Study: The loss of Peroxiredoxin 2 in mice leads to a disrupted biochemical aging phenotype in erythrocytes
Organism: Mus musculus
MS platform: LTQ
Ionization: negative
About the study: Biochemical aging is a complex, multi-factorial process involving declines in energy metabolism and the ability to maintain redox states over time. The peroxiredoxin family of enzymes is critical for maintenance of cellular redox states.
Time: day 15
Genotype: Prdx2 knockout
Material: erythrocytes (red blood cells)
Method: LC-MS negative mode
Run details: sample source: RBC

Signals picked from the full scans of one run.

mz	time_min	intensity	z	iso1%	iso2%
573.9	5.36	3.7e3	-	-	-
658.5	5.36	2.5e3	-	-	-
322.6	5.36	1.2e4	-	-	-
497.3	5.36	9.5e3	-	-	-
660.6	5.36	8.1e3	-	-	-
438.3	5.36	5.6e3	-	-	-
836.3	5.36	3.0e3	-	-	-
248.3	5.37	1.2e4	-	-	-
342.5	5.37	1.2e4	-	-	-
496.3	5.37	1.1e4	-	-	-
358.3	5.37	1.0e4	-	-	-
212.1	5.37	6.2e3	-	-	-
632.6	5.37	6.2e3	-	-	-
635.6	5.37	4.4e3	-	-	-
690.4	5.37	3.7e3	-	-	-
323.3	5.38	1.2e4	-	-	-
265.3	5.38	1.1e4	-	-	-
478.5	5.38	9.4e3	-	-	-
225.1	5.38	9.1e3	-	-	-
655.4	5.38	7.9e3	-	-	-
474.5	5.38	7.8e3	-	-	-
477.8	5.38	7.3e3	-	-	-
792.8	5.38	6.3e3	-	-	-
633.2	5.38	6.3e3	-	-	-
196.2	5.38	5.2e3	-	-	-
857.9	5.38	4.7e3	-	-	-
533.2	5.38	4.6e3	-	-	-
110.2	5.38	4.4e3	-	-	-
246.3	5.38	4.3e3	-	-	-
641.7	5.38	3.3e3	-	-	-
354.6	5.38	1.3e4	-	-	-
457.2	5.38	1.2e4	-	-	-
637.7	5.38	1.0e4	-	-	-
195.2	5.38	9.6e3	-	-	-
886.8	5.38	8.5e3	1	55	-
656.2	5.38	7.3e3	-	-	-
464.4	5.38	7.2e3	-	-	-
487.3	5.38	5.0e3	-	-	-
673.6	5.38	4.8e3	-	-	-
591.5	5.38	3.9e3	-	-	-
401.1	5.39	1.4e4	-	-	-
385.6	5.39	1.2e4	-	-	-
392.9	5.39	1.0e4	-	-	-
433.9	5.39	9.7e3	-	-	-
528.3	5.39	5.9e3	-	-	-
555.7	5.39	5.5e3	1	49	-
498.4	5.39	5.4e3	-	-	-
529.5	5.39	4.4e3	-	-	-
434.5	5.39	4.2e3	-	-	-
677.6	5.39	3.5e3	-	-	-
663.7	5.39	3.1e3	-	-	-
287.0	5.39	1.5e4	-	-	-
520.5	5.39	1.4e4	-	-	-
619.4	5.39	1.1e4	1	53	-
362.6	5.39	9.5e3	-	-	-
308.4	5.39	6.6e3	-	-	-
310.3	5.39	6.5e3	-	-	-
531.3	5.39	5.6e3	-	-	-
877.1	5.39	3.9e3	-	-	-
187.2	5.40	1.2e4	-	-	-
365.3	5.40	9.1e3	-	-	-
608.4	5.40	8.0e3	-	-	-
861.2	5.40	6.8e3	-	-	-
493.4	5.40	5.6e3	-	-	-
654.5	5.41	1.1e4	-	-	-
519.5	5.41	7.7e3	-	-	-
601.2	5.41	5.0e3	-	-	-
502.2	5.41	4.9e3	-	-	-
522.6	5.41	4.7e3	-	-	-
465.3	5.41	4.2e3	-	-	-
590.6	5.41	9.6e3	-	-	-
362.3	5.41	9.4e3	-	-	-
154.2	5.41	6.5e3	-	-	-
192.2	5.41	6.3e3	-	-	-
661.9	5.41	6.2e3	-	-	-
416.4	5.41	6.0e3	-	-	-
796.3	5.41	5.3e3	-	-	-
778.5	5.41	4.9e3	-	-	-
597.5	5.41	3.6e3	-	-	-
567.5	5.41	3.0e3	-	-	-
636.6	5.42	1.3e4	-	-	-
545.2	5.42	1.2e4	-	-	-
389.1	5.42	1.1e4	-	-	-
632.2	5.42	1.1e4	-	-	-
599.0	5.42	8.3e3	-	-	-
374.3	5.42	8.2e3	-	-	-
415.4	5.42	8.2e3	-	-	-
499.5	5.42	8.1e3	-	-	-
671.2	5.42	7.8e3	-	-	-
618.4	5.42	6.3e3	-	-	-
500.5	5.42	6.1e3	-	-	-
466.4	5.42	6.1e3	-	-	-
659.9	5.42	5.6e3	-	-	-
691.1	5.42	5.1e3	-	-	-
595.4	5.42	5.0e3	-	-	-
635.8	5.42	4.8e3	-	-	-
557.5	5.42	4.7e3	-	-	-
720.4	5.42	4.7e3	-	-	-
556.0	5.42	4.0e3	-	-	-
708.3	5.42	3.9e3	-	-	-
350.3	5.43	8.9e3	-	-	-
470.6	5.43	8.4e3	-	-	-
432.2	5.43	8.0e3	-	-	-
521.3	5.43	7.3e3	-	-	-
606.1	5.43	7.1e3	-	-	-
672.1	5.43	6.7e3	-	-	-
240.2	5.43	5.1e3	-	-	-
617.1	5.43	4.7e3	-	-	-
468.3	5.43	4.6e3	-	-	-
449.5	5.43	4.3e3	-	-	-
664.8	5.43	3.2e3	-	-	-
440.3	5.43	1.4e4	-	-	-
426.4	5.43	1.2e4	-	-	-
413.0	5.43	1.2e4	-	-	-
358.7	5.43	1.1e4	-	-	-
363.3	5.43	1.0e4	-	-	-
670.5	5.43	9.1e3	-	-	-
235.3	5.43	8.4e3	-	-	-
176.2	5.43	6.8e3	-	-	-
687.1	5.43	6.5e3	-	-	-
846.1	5.43	5.5e3	-	-	-
878.8	5.43	5.5e3	-	-	-
644.2	5.43	5.4e3	-	-	-
583.9	5.43	5.4e3	-	-	-
428.5	5.43	4.9e3	-	-	-
768.7	5.44	5.6e3	-	-	-
217.0	5.44	4.9e3	-	-	-
536.2	5.44	4.4e3	-	-	-
549.5	5.44	3.5e3	-	-	-
766.8	5.44	2.8e3	-	-	-
387.3	5.44	1.2e4	-	-	-
592.4	5.44	1.1e4	-	-	-
431.2	5.44	1.0e4	-	-	-
296.4	5.44	8.7e3	-	-	-
434.3	5.44	8.6e3	-	-	-
465.4	5.44	7.9e3	-	-	-
722.5	5.44	6.4e3	-	-	-
669.6	5.44	5.8e3	-	-	-
609.7	5.44	5.8e3	-	-	-
572.3	5.44	4.3e3	-	-	-
754.7	5.44	4.0e3	-	-	-
230.2	5.45	1.2e4	-	-	-
385.2	5.45	1.2e4	-	-	-
111.1	5.45	9.8e3	-	-	-
694.4	5.45	8.7e3	-	-	-
415.1	5.45	6.9e3	-	-	-
742.6	5.45	5.8e3	-	-	-
238.3	5.45	5.1e3	-	-	-
621.6	5.45	3.4e3	-	-	-
357.2	5.46	1.5e4	-	-	-
355.3	5.46	1.4e4	-	-	-
168.2	5.46	1.3e4	-	-	-
650.7	5.46	1.2e4	1	53	-
382.5	5.46	1.0e4	-	-	-
646.7	5.46	7.0e3	-	-	-
885.6	5.46	6.8e3	-	-	-
571.4	5.46	6.2e3	-	-	-
578.4	5.46	6.1e3	-	-	-
262.3	5.46	4.4e3	-	-	-
335.4	5.46	9.1e3	-	-	-
580.3	5.46	7.5e3	-	-	-
638.2	5.46	7.2e3	-	-	-
581.4	5.46	6.3e3	-	-	-
852.4	5.46	6.1e3	-	-	-
203.2	5.46	5.9e3	-	-	-
854.5	5.46	5.8e3	-	-	-
464.2	5.46	5.8e3	-	-	-
596.4	5.46	5.5e3	-	-	-
665.6	5.46	5.0e3	-	-	-
652.8	5.46	4.8e3	-	-	-
562.7	5.46	4.4e3	-	-	-
498.5	5.46	4.4e3	-	-	-
987.6	5.46	4.3e3	-	-	-
795.5	5.47	1.4e4	-	-	-
608.2	5.47	8.8e3	-	-	-
389.4	5.47	8.1e3	-	-	-
836.6	5.47	7.2e3	-	-	-
871.9	5.47	5.7e3	-	-	-
594.7	5.47	5.5e3	-	-	-
628.5	5.47	3.9e3	-	-	-
714.4	5.47	3.5e3	-	-	-
425.3	5.48	1.5e4	-	-	-
420.4	5.48	1.5e4	-	-	-
109.1	5.48	1.4e4	-	-	-
393.4	5.48	1.3e4	-	-	-
477.4	5.48	1.3e4	-	-	-
870.3	5.48	1.3e4	1	72	-
719.5	5.48	1.2e4	1	56	-
442.4	5.48	1.2e4	-	-	-
573.4	5.48	1.1e4	-	-	-
602.9	5.48	1.1e4	-	-	-
370.7	5.48	1.1e4	-	-	-
529.2	5.48	1.0e4	1	49	-
539.1	5.48	9.5e3	-	-	-
197.2	5.48	8.9e3	-	-	-
709.3	5.48	8.6e3	-	-	-
537.4	5.48	7.5e3	-	-	-
501.6	5.48	6.9e3	-	-	-
388.4	5.48	6.8e3	-	-	-
514.3	5.48	6.5e3	-	-	-
194.2	5.48	6.4e3	-	-	-
732.6	5.48	6.4e3	-	-	-
750.7	5.48	6.3e3	-	-	-
921.3	5.48	6.1e3	-	-	-
204.2	5.48	4.4e3	-	-	-
470.0	5.48	1.5e4	-	-	-
454.5	5.48	1.4e4	-	-	-
905.6	5.48	1.4e4	-	-	-
817.7	5.48	1.3e4	-	-	-
508.6	5.48	1.3e4	-	-	-
392.4	5.48	1.0e4	-	-	-
838.6	5.48	9.1e3	-	-	-
574.3	5.48	9.0e3	-	-	-
901.6	5.48	7.5e3	-	-	-
492.3	5.48	7.0e3	-	-	-
862.8	5.48	6.5e3	-	-	-
894.5	5.48	5.7e3	-	-	-
588.5	5.48	5.4e3	-	-	-
467.3	5.48	4.7e3	-	-	-
551.5	5.48	4.4e3	-	-	-
776.6	5.49	1.1e4	-	-	-
533.4	5.49	9.9e3	-	-	-
570.5	5.49	9.0e3	-	-	-
370.4	5.49	9.0e3	-	-	-
896.5	5.49	8.5e3	-	-	-
435.3	5.49	8.0e3	-	-	-
622.7	5.49	7.5e3	-	-	-
766.4	5.49	7.2e3	-	-	-
422.2	5.49	6.7e3	-	-	-
458.7	5.49	6.1e3	-	-	-
796.6	5.49	5.7e3	-	-	-
892.3	5.49	5.6e3	-	-	-
848.5	5.49	5.4e3	-	-	-
602.1	5.49	5.1e3	-	-	-
806.0	5.49	4.6e3	-	-	-
846.6	5.49	1.3e4	1	41	-
369.2	5.49	1.2e4	-	-	-
391.2	5.49	1.1e4	-	-	-
837.6	5.49	9.6e3	-	-	-
597.9	5.49	9.2e3	-	-	-
377.4	5.49	8.4e3	-	-	-
519.8	5.49	8.3e3	-	-	-
407.5	5.49	7.7e3	-	-	-
845.5	5.49	6.6e3	-	-	-
525.3	5.49	6.2e3	-	-	-
742.3	5.49	5.6e3	-	-	-
761.7	5.50	1.3e4	-	-	-
606.1	5.50	9.8e3	-	-	-
393.1	5.50	8.2e3	-	-	-
778.6	5.50	8.1e3	-	-	-
240.3	5.50	7.3e3	-	-	-
584.1	5.50	7.0e3	-	-	-
647.7	5.50	6.7e3	-	-	-
494.2	5.50	3.9e3	-	-	-
502.2	5.50	3.1e3	-	-	-
555.6	5.50	3.0e3	-	-	-
201.2	5.51	1.5e4	-	-	-
433.3	5.51	1.4e4	-	-	-
374.2	5.51	1.2e4	-	-	-
819.2	5.51	1.1e4	-	-	-
795.5	5.51	9.7e3	-	-	-
653.3	5.51	7.7e3	-	-	-
591.7	5.51	7.6e3	1	47	-
777.7	5.51	6.3e3	-	-	-
322.3	5.51	5.5e3	-	-	-
856.7	5.51	4.4e3	-	-	-
658.3	5.51	4.2e3	-	-	-
606.9	5.51	1.5e4	-	-	-
563.8	5.51	1.2e4	-	-	-
169.2	5.51	1.2e4	-	-	-
448.5	5.51	1.2e4	-	-	-
242.3	5.51	1.1e4	-	-	-
870.0	5.51	1.1e4	-	-	-
108.1	5.51	7.3e3	-	-	-
263.4	5.51	6.9e3	-	-	-
519.4	5.51	6.9e3	-	-	-
613.2	5.51	6.7e3	-	-	-
443.8	5.51	5.1e3	-	-	-
388.1	5.51	5.0e3	-	-	-
766.9	5.51	4.3e3	-	-	-
678.7	5.51	4.2e3	-	-	-
485.4	5.52	1.1e4	-	-	-
784.4	5.52	1.0e4	-	-	-
550.6	5.52	7.5e3	-	-	-
506.9	5.52	6.3e3	-	-	-
654.7	5.52	6.0e3	-	-	-
224.2	5.52	5.5e3	-	-	-
432.5	5.52	5.5e3	-	-	-
595.7	5.52	4.7e3	-	-	-
744.6	5.52	4.7e3	-	-	-
726.4	5.52	3.7e3	-	-	-
341.4	5.52	1.4e4	-	-	-
212.2	5.52	1.4e4	-	-	-
520.4	5.52	1.3e4	-	-	-
367.2	5.52	1.3e4	-	-	-
225.2	5.52	1.0e4	-	-	-
632.9	5.52	8.9e3	-	-	-
429.2	5.52	8.9e3	-	-	-
386.3	5.52	7.1e3	-	-	-
634.1	5.52	6.9e3	-	-	-
522.6	5.52	5.5e3	-	-	-
889.3	5.52	3.9e3	-	-	-
152.2	5.53	1.2e4	-	-	-
462.3	5.53	1.0e4	-	-	-
878.6	5.53	9.7e3	-	-	-
354.4	5.53	8.7e3	-	-	-
422.3	5.53	7.6e3	-	-	-
620.8	5.53	7.4e3	-	-	-
637.3	5.53	6.8e3	-	-	-
294.2	5.53	6.6e3	-	-	-
636.6	5.53	6.1e3	-	-	-
673.8	5.53	4.9e3	-	-	-
598.5	5.53	4.4e3	-	-	-
797.4	5.53	4.2e3	-	-	-
472.3	5.53	4.2e3	-	-	-
508.4	5.53	3.5e3	-	-	-
395.3	5.54	1.5e4	-	-	-
399.2	5.54	1.3e4	-	-	-
337.4	5.54	9.6e3	-	-	-
661.8	5.54	9.2e3	-	-	-
771.4	5.54	7.9e3	-	-	-
632.3	5.54	7.3e3	-	-	-
772.5	5.54	6.6e3	-	-	-
273.3	5.54	5.7e3	-	-	-
466.8	5.54	3.6e3	-	-	-
814.7	5.54	2.7e3	-	-	-
400.5	5.54	1.3e4	-	-	-
181.1	5.54	1.1e4	-	-	-
334.4	5.54	9.0e3	-	-	-
805.3	5.54	8.0e3	-	-	-
413.2	5.54	7.9e3	-	-	-
860.9	5.54	6.9e3	-	-	-
506.3	5.54	6.8e3	-	-	-
721.8	5.54	6.5e3	-	-	-
218.2	5.54	5.4e3	-	-	-
616.6	5.54	5.1e3	-	-	-
619.6	5.54	4.9e3	-	-	-
194.2	5.54	4.3e3	-	-	-
700.8	5.54	2.9e3	-	-	-
873.0	5.55	1.3e4	-	-	-
326.2	5.55	9.9e3	-	-	-
606.6	5.55	9.8e3	-	-	-
538.6	5.55	8.7e3	-	-	-
668.4	5.55	6.1e3	-	-	-
804.7	5.55	5.9e3	-	-	-
707.6	5.55	3.3e3	-	-	-
110.3	5.55	3.2e3	-	-	-
427.2	5.56	1.3e4	-	-	-
660.7	5.56	1.0e4	-	-	-
506.7	5.56	9.0e3	-	-	-
464.9	5.56	8.5e3	-	-	-
308.3	5.56	7.6e3	-	-	-
429.3	5.56	6.6e3	-	-	-
292.4	5.56	5.3e3	-	-	-
692.3	5.56	4.5e3	-	-	-
710.4	5.56	4.2e3	-	-	-
656.9	5.56	3.0e3	-	-	-
877.6	5.56	1.0e4	-	-	-
902.7	5.56	7.7e3	-	-	-
646.7	5.56	7.2e3	-	-	-
375.1	5.56	7.2e3	-	-	-
492.6	5.56	4.5e3	-	-	-
741.6	5.56	3.6e3	-	-	-
611.1	5.56	3.2e3	-	-	-
511.2	5.56	3.1e3	-	-	-
296.4	5.57	1.0e4	-	-	-
398.3	5.57	1.0e4	-	-	-
324.2	5.57	7.1e3	-	-	-
655.3	5.57	7.0e3	-	-	-
535.6	5.57	6.5e3	-	-	-
413.5	5.57	5.7e3	-	-	-
861.9	5.57	5.5e3	-	-	-
823.3	5.57	5.2e3	-	-	-
358.3	5.58	8.6e3	-	-	-
644.5	5.58	8.5e3	-	-	-
493.5	5.58	8.1e3	-	-	-
819.5	5.58	7.8e3	-	-	-
454.8	5.58	7.0e3	-	-	-
128.2	5.58	5.8e3	-	-	-
868.3	5.58	5.6e3	-	-	-
220.3	5.58	5.2e3	-	-	-
733.6	5.58	4.2e3	-	-	-
659.6	5.58	1.4e4	-	-	-
392.6	5.58	1.2e4	-	-	-
371.2	5.58	1.0e4	-	-	-
796.2	5.58	8.6e3	-	-	-
499.2	5.58	7.6e3	-	-	-
762.6	5.58	6.8e3	-	-	-
519.4	5.58	6.7e3	-	-	-
595.3	5.58	6.7e3	-	-	-
259.4	5.58	6.3e3	-	-	-
567.8	5.58	5.1e3	-	-	-
289.2	5.59	7.7e3	-	-	-
846.0	5.59	7.2e3	-	-	-
160.2	5.59	7.1e3	-	-	-
654.6	5.59	5.7e3	-	-	-
739.6	5.59	3.9e3	-	-	-
850.2	5.59	2.5e3	-	-	-
377.3	5.59	1.4e4	-	-	-
846.7	5.59	9.1e3	-	-	-
